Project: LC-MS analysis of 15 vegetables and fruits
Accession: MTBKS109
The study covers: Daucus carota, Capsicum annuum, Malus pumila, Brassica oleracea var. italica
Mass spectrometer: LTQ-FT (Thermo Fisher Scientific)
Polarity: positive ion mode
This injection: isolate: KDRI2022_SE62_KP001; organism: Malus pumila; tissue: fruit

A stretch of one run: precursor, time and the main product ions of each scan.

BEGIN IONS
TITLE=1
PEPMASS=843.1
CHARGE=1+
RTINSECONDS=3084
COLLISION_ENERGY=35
397.4 16
456.4 66
465.4 6
482.6 42
557.6 93
598.0 13
628.2 34
667.5 30
677.4 36
711.5 44
737.5 100
752.0 17
766.0 10
798.5 12
806.8 41
824.3 37
825.8 25
END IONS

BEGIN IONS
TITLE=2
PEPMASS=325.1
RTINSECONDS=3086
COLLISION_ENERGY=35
212.2 3
268.2 100
269.2 17
288.8 8
307.2 3
END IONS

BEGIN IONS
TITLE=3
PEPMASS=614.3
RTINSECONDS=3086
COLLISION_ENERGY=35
239.1 34
299.2 38
307.5 74
348.4 34
404.3 52
452.1 60
467.4 38
479.2 24
480.0 22
487.5 52
515.4 53
516.1 24
543.1 50
566.1 47
568.2 72
573.0 32
584.0 42
586.1 100
596.2 73
600.0 26
605.6 80
614.5 69
END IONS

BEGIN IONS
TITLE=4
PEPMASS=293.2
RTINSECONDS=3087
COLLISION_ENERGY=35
100.9 10
135.1 5
149.0 4
163.1 6
173.0 4
191.1 9
201.3 6
202.2 93
203.0 22
233.2 17
235.2 11
237.0 21
239.1 4
245.0 7
247.0 11
249.2 5
255.6 4
257.1 11
263.2 7
265.3 15
275.1 100
284.1 8
END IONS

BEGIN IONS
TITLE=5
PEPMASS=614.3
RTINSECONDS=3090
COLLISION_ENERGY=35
285.3 15
307.4 20
334.2 22
349.5 26
367.1 21
426.2 16
429.3 18
432.1 22
439.0 46
444.0 36
479.4 34
480.2 18
482.1 41
546.7 23
566.9 23
568.4 48
577.7 31
584.4 15
585.3 49
596.5 36
597.5 32
601.2 100
END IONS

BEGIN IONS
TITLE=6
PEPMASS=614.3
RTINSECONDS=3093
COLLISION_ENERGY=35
234.9 15
239.1 24
266.0 18
306.4 41
307.5 45
313.2 25
334.4 25
360.0 13
367.4 51
428.2 43
439.3 25
452.2 18
457.9 31
467.1 35
527.2 33
547.8 75
559.9 43
568.1 98
583.7 55
595.8 74
596.6 100
599.4 38
END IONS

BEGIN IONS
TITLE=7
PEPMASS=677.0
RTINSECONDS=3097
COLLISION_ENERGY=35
345.2 35
477.3 46
485.2 33
511.7 23
539.4 45
565.1 37
567.8 59
592.8 27
603.6 91
613.3 44
619.5 29
627.0 27
628.7 50
630.4 50
640.1 55
640.8 29
644.3 46
648.4 31
649.2 35
658.5 100
663.0 38
675.5 25
END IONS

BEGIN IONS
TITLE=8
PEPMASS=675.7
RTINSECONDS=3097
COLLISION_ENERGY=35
329.2 17
388.6 22
455.4 17
462.4 29
493.9 31
507.1 31
513.3 36
542.9 47
576.5 51
631.3 21
636.9 42
637.6 46
639.0 58
640.2 25
642.3 27
643.4 74
647.0 17
655.3 49
656.0 25
657.1 100
657.8 24
675.6 20
END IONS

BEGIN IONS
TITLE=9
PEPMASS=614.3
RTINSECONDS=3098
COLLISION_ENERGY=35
229.1 25
239.2 46
398.4 20
427.1 20
442.4 50
452.0 36
485.4 21
518.2 33
523.3 22
525.2 22
533.3 28
538.7 49
554.6 23
565.4 23
567.9 29
573.1 27
584.1 79
586.2 27
593.7 100
595.9 69
596.6 85
605.7 75
END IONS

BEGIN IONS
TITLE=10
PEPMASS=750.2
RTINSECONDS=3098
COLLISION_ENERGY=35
300.5 11
373.3 12
489.6 13
503.1 18
505.6 36
514.7 18
527.4 30
536.1 15
616.3 28
618.1 17
632.1 43
652.8 31
675.3 22
676.2 22
679.5 26
708.1 43
709.6 16
713.8 12
718.3 18
731.4 100
732.5 16
738.5 30
END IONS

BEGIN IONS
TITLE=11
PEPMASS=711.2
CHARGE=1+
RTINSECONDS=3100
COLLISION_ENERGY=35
247.1 10
271.1 15
303.1 17
313.2 10
407.1 15
421.3 13
423.2 76
433.2 13
439.2 8
465.0 5
541.2 21
543.2 14
558.5 6
559.2 100
573.1 5
579.1 13
585.2 6
591.2 15
644.3 5
692.1 4
693.1 11
694.9 4
END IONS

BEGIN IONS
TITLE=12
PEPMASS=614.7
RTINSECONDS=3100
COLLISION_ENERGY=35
281.4 28
291.1 26
307.5 23
312.3 41
323.5 29
326.1 36
425.3 33
435.1 49
469.3 27
470.5 37
487.7 25
499.2 77
506.1 46
517.3 36
548.0 68
551.5 28
569.2 31
571.9 30
580.9 50
585.5 31
596.2 100
597.2 75
END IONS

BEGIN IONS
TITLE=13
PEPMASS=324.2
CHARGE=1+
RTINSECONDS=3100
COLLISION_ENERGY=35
212.1 3
268.2 100
END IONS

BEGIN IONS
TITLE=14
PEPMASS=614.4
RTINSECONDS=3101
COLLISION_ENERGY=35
293.0 27
330.2 35
349.4 53
390.3 28
409.2 94
427.2 29
451.4 31
452.5 37
480.0 31
489.1 33
499.5 35
516.3 53
533.4 41
536.0 46
543.4 33
547.8 68
568.0 42
583.9 35
587.0 31
591.1 50
596.1 100
609.7 43
END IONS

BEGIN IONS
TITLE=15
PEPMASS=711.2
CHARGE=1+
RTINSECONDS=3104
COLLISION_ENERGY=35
247.1 5
271.1 10
283.1 4
303.2 19
313.2 11
407.3 14
421.2 8
423.2 57
433.2 16
439.1 4
541.2 18
543.3 13
559.2 100
573.2 9
579.1 9
585.0 3
591.0 10
END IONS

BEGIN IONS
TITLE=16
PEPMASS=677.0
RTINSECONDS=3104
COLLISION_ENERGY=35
282.0 50
304.4 27
338.4 31
365.2 25
538.5 70
573.9 37
581.1 90
591.0 32
595.3 34
602.1 34
609.8 40
612.8 40
617.5 25
630.2 97
640.3 64
641.1 63
643.9 49
645.2 31
658.2 34
659.2 100
667.3 47
676.7 88
END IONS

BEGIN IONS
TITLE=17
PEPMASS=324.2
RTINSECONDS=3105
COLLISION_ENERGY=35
212.1 4
268.2 100
END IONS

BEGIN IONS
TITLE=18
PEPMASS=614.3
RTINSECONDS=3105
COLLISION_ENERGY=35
288.1 15
309.7 24
310.6 32
322.7 14
441.3 11
480.0 17
482.2 21
485.3 13
498.0 29
516.3 14
524.3 22
525.5 15
530.8 31
531.8 14
538.9 43
551.5 15
560.2 16
576.4 19
577.6 15
581.4 36
596.2 100
597.3 20
END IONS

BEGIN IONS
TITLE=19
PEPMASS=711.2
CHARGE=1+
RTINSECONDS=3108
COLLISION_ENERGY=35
247.0 6
271.1 14
283.0 3
289.1 4
303.2 18
313.2 9
407.1 14
421.1 14
423.1 60
433.2 14
439.0 6
465.1 7
541.2 20
543.2 13
559.2 100
573.2 7
579.1 11
585.2 5
591.1 13
END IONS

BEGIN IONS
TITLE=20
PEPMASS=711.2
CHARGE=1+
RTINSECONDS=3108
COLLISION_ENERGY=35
247.1 8
271.1 7
303.1 14
304.1 4
313.2 7
407.2 9
408.3 5
421.0 9
422.1 5
423.2 36
424.2 15
433.1 11
439.1 4
465.0 5
541.1 19
542.1 7
543.2 9
559.1 100
560.1 46
573.0 7
579.2 7
591.0 9
END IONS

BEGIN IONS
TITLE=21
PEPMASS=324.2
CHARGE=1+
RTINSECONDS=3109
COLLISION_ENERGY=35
212.1 3
268.1 100
END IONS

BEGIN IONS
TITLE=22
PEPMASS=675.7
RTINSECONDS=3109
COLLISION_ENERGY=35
249.1 34
277.2 22
383.6 15
397.3 24
411.2 24
453.7 12
517.5 39
522.9 29
552.9 15
557.3 16
558.4 29
573.2 14
587.1 22
598.1 26
601.4 22
602.8 31
640.4 35
651.6 37
653.5 37
657.4 100
659.7 97
663.7 40
END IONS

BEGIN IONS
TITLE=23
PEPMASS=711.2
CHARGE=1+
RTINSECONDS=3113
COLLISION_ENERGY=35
247.1 5
271.1 10
303.2 13
313.0 6
407.1 17
408.2 6
421.2 8
422.4 6
423.2 40
424.2 20
433.0 15
439.1 6
465.2 7
541.1 16
542.2 8
543.2 9
559.1 100
560.2 41
573.2 5
579.1 9
591.1 17
592.1 5
END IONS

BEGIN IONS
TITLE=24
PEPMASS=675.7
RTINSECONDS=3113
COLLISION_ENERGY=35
236.1 18
325.4 16
341.3 16
421.1 17
429.3 22
431.1 20
478.2 16
494.8 22
513.4 33
536.2 24
568.8 18
583.7 27
586.1 20
587.7 21
603.4 55
613.2 29
624.8 60
628.0 26
643.5 17
657.4 100
658.4 15
661.1 18
END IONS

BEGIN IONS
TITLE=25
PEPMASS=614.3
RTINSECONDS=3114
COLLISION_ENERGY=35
349.7 33
355.2 14
398.4 9
420.0 9
435.3 19
486.4 15
494.1 17
505.9 8
509.5 13
520.7 22
525.2 8
533.6 34
536.2 8
542.8 22
550.3 18
557.4 14
563.2 25
572.6 31
578.1 28
596.1 100
597.0 15
606.4 52
END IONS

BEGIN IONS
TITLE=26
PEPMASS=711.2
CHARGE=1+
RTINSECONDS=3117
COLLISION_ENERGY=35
247.1 9
271.0 14
303.1 14
304.1 7
313.2 9
407.2 19
408.3 9
423.2 45
424.2 20
433.2 11
434.0 8
541.1 26
542.1 12
543.1 7
544.3 10
559.1 100
560.1 65
573.3 7
585.3 7
591.1 11
592.1 9
693.3 6
END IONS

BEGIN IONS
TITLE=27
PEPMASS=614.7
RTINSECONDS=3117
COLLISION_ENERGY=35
307.5 33
310.6 27
312.5 29
351.3 23
399.1 32
416.6 29
424.4 23
463.3 20
468.6 20
526.5 26
543.6 35
554.0 27
560.8 100
562.0 64
566.5 59
571.5 33
573.2 39
584.9 22
585.6 46
595.3 87
596.2 58
597.6 26
END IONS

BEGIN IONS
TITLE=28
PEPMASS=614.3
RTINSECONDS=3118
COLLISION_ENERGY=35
177.9 55
279.2 33
306.4 48
387.6 35
441.9 28
444.1 26
464.5 34
469.5 27
485.2 40
489.1 65
510.0 23
516.5 30
543.6 100
551.6 29
559.9 34
573.0 32
578.5 26
583.2 27
592.6 56
594.3 29
596.2 99
597.2 27
END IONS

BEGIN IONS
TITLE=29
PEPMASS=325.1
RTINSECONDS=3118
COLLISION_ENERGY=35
268.1 100
269.1 19
289.0 7
307.2 3
END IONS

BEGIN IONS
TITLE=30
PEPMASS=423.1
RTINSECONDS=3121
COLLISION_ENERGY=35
271.1 4
303.1 100
END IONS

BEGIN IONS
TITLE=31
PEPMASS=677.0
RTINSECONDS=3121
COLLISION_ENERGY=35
310.7 29
321.2 36
367.1 29
418.3 29
446.2 13
460.3 17
475.5 27
490.7 21
497.2 26
500.2 15
543.0 13
546.9 29
556.5 16
612.2 14
631.3 25
639.3 21
640.7 100
642.0 21
649.5 27
656.2 17
658.3 26
659.1 12
END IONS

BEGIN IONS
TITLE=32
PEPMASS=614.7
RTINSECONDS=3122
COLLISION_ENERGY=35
227.3 43
307.3 28
325.1 25
333.2 29
337.1 21
376.8 28
433.1 23
456.0 32
464.1 21
500.4 27
512.1 64
517.7 29
525.0 38
529.3 37
537.1 52
546.6 36
560.4 22
568.2 61
580.7 27
585.0 19
596.1 100
597.4 66
END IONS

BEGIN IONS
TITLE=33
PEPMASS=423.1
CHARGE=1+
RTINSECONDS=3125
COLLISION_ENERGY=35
303.1 100
END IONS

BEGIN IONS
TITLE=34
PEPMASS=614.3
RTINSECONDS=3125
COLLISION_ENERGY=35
238.1 15
259.2 17
295.3 14
351.2 27
352.8 12
380.8 11
423.1 14
426.6 34
434.1 42
453.6 21
463.1 15
464.6 23
488.1 32
500.6 23
522.4 25
530.0 32
556.2 36
567.4 34
568.3 14
569.5 42
590.3 16
596.3 100
END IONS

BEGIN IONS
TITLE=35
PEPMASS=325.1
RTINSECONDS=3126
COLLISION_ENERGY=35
212.0 3
268.1 100
269.2 23
288.9 7
307.0 5
END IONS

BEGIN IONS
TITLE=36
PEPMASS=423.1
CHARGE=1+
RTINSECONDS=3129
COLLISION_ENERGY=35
303.1 100
END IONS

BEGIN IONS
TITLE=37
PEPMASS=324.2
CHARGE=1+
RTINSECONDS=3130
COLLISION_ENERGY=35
212.1 3
268.2 100
END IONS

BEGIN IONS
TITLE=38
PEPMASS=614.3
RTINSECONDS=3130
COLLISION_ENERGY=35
228.5 29
243.1 22
334.4 58
353.9 22
379.3 63
382.2 26
432.4 18
434.1 15
467.7 18
524.8 71
554.4 53
568.1 25
568.7 31
569.4 22
578.3 42
582.6 23
590.2 27
590.9 48
595.6 100
596.4 62
597.3 18
605.7 34
END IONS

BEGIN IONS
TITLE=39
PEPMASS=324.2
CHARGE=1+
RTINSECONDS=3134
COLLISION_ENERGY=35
212.1 3
268.2 100
END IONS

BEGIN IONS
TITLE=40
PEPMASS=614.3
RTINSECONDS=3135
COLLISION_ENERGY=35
224.9 13
238.1 20
264.0 14
335.4 11
349.2 13
352.4 12
425.5 14
451.3 15
465.4 52
468.1 15
480.0 22
492.4 19
493.8 32
500.4 19
538.6 33
540.1 23
547.7 12
567.8 31
576.5 18
595.8 100
596.6 19
605.0 23
END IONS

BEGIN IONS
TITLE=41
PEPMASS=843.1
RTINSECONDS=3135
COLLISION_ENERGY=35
308.2 30
433.3 24
453.1 20
551.0 11
556.2 63
633.4 33
681.3 42
698.3 43
723.2 19
736.6 15
752.0 17
773.3 48
779.0 18
783.2 14
797.5 34
798.3 22
817.4 42
821.4 72
825.6 27
827.0 100
END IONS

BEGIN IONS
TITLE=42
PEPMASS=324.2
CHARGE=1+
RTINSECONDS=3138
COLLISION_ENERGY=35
268.1 100
END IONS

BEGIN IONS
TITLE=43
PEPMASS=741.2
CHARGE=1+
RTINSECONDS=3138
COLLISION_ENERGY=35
301.1 5
303.2 18
313.2 6
421.1 8
437.2 8
439.0 8
452.5 4
453.3 35
463.0 13
465.2 12
571.1 10
573.3 20
578.7 6
589.2 100
591.1 15
599.3 8
601.2 4
615.2 4
723.0 7
END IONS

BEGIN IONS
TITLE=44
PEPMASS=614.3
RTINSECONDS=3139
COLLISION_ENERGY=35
274.0 31
366.9 29
389.3 24
420.5 35
433.9 32
440.5 23
452.6 24
455.7 25
470.8 47
480.5 55
485.4 29
524.0 68
526.7 62
530.2 32
536.8 28
567.9 100
576.7 39
585.2 46
589.0 47
594.1 37
596.7 50
605.4 23
END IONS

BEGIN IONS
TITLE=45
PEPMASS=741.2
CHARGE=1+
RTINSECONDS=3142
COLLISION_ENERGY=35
247.1 6
301.2 5
303.1 12
313.1 9
421.2 14
437.2 10
451.2 5
453.1 46
463.1 10
465.2 9
571.1 8
573.1 21
589.1 100
591.1 22
599.4 5
615.1 5
END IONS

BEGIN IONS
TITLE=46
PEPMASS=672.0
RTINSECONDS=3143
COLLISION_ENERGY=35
329.5 40
353.3 28
362.9 21
415.3 43
432.4 45
458.5 22
515.8 29
519.3 23
522.9 32
539.0 49
565.2 48
567.0 69
567.7 22
571.6 24
574.5 34
583.7 30
584.4 50
588.3 37
636.5 29
639.4 100
642.3 21
653.2 31
END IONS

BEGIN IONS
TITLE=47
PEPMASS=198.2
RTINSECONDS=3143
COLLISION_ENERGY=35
67.0 18
68.9 40
71.9 21
78.8 19
80.9 49
82.9 100
85.9 14
93.0 45
94.9 44
96.9 96
100.0 35
106.9 48
111.0 28
114.0 38
121.0 53
125.0 21
128.0 27
135.0 12
139.0 16
156.1 11
163.0 26
180.1 29
END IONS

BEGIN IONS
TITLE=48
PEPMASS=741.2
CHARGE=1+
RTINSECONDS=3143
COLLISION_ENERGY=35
247.1 4
301.1 6
303.2 15
304.2 4
421.3 7
422.2 4
437.2 6
439.0 4
453.1 31
454.2 16
463.2 5
465.1 7
571.0 10
572.0 8
573.3 13
574.3 10
589.1 100
590.1 45
591.2 26
592.1 8
616.1 4
724.2 4
END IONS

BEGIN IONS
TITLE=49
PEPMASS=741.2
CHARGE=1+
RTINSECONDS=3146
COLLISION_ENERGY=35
247.1 4
289.0 3
301.2 9
303.2 10
313.1 4
421.1 9
423.3 3
437.2 10
439.2 7
453.1 38
463.2 6
465.3 3
571.2 10
573.3 19
589.0 100
591.1 22
599.5 7
600.7 3
722.4 5
723.2 4
END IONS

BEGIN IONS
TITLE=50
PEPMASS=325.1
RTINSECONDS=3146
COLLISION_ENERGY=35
212.1 3
268.1 100
269.1 23
288.8 10
307.2 5
END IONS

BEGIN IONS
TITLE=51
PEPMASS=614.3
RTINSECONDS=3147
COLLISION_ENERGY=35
198.9 26
356.3 37
414.1 35
418.3 26
470.2 65
479.8 64
506.3 32
507.1 34
530.2 30
532.5 31
547.0 29
554.3 40
556.4 37
557.1 61
568.9 41
585.6 100
595.1 25
596.0 51
596.9 50
604.6 42
605.4 32
606.8 25
END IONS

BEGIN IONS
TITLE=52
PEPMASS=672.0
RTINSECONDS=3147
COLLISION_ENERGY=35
251.4 22
281.8 32
325.0 58
381.1 27
396.9 23
427.2 22
463.2 44
503.4 55
519.3 62
531.0 43
534.3 53
563.6 90
566.9 92
567.9 33
595.4 51
600.9 31
619.7 48
625.8 27
639.5 99
653.4 100
654.1 22
655.3 25
END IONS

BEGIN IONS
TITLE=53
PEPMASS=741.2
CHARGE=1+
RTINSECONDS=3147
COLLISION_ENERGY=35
301.1 12
303.1 18
421.2 13
422.3 5
437.1 18
438.8 14
453.2 31
454.1 19
463.1 15
465.3 5
571.1 11
572.2 11
573.1 17
574.2 6
589.0 100
590.0 44
591.0 23
592.1 6
600.6 10
615.5 5
721.0 5
723.5 8
END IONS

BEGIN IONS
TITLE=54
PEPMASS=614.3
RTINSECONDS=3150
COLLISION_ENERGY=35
228.0 43
307.4 27
322.1 44
333.1 38
337.2 43
350.4 37
353.5 25
356.2 25
421.9 39
434.9 36
449.2 33
506.9 79
553.9 36
568.8 31
572.7 29
577.5 33
578.3 25
584.3 57
595.2 100
595.8 26
596.5 25
605.4 39
END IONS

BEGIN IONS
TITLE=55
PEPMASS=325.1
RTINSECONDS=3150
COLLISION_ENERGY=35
212.0 3
268.1 100
269.1 21
288.9 7
END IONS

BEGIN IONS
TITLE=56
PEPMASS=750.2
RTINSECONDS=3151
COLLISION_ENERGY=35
281.4 9
445.2 10
491.2 6
583.1 14
584.3 32
587.6 17
590.6 19
593.4 29
601.3 17
619.5 8
644.6 21
651.2 31
658.3 5
664.0 16
680.9 29
706.7 10
726.8 40
731.8 9
735.3 100
END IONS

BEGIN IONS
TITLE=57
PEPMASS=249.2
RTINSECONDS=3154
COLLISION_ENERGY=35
100.9 6
114.8 32
116.9 17
173.0 100
174.9 11
189.1 4
203.1 4
221.1 4
231.1 15
END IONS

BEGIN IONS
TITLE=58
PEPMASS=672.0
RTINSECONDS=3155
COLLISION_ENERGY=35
284.0 36
314.0 61
323.9 34
369.1 100
489.1 42
491.1 47
509.2 33
510.9 30
519.4 43
525.5 37
545.5 41
567.3 69
572.5 74
603.2 42
623.9 43
625.1 47
626.5 43
634.1 30
640.7 88
649.6 79
653.3 37
654.4 85
END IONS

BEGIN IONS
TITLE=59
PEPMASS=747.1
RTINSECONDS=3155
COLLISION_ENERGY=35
367.3 37
397.2 50
468.9 30
511.3 22
582.7 39
584.2 57
587.1 37
593.0 28
613.0 24
614.9 62
631.2 34
656.5 86
659.5 26
663.7 55
668.5 45
673.3 34
697.7 40
704.2 39
710.6 53
725.0 95
729.0 100
729.7 31
END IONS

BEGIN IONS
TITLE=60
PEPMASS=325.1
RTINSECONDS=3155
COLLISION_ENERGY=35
212.1 3
268.2 100
269.2 19
288.9 5
307.2 3
END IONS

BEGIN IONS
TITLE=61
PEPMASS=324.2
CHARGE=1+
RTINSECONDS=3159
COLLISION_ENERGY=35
212.1 3
268.1 100
END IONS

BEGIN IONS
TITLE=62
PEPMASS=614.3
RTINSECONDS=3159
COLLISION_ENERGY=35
227.0 29
265.1 57
268.1 28
321.2 34
338.9 23
355.4 35
388.3 53
474.4 23
480.5 41
509.6 23
511.9 22
523.9 34
542.2 46
556.7 28
559.6 25
573.5 36
578.2 100
592.0 25
594.1 31
595.5 33
596.3 40
604.6 27
END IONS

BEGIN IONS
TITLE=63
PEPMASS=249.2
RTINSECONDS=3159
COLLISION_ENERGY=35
100.7 5
114.9 31
117.0 12
172.9 100
174.8 7
189.0 5
193.0 4
221.1 4
231.1 15
END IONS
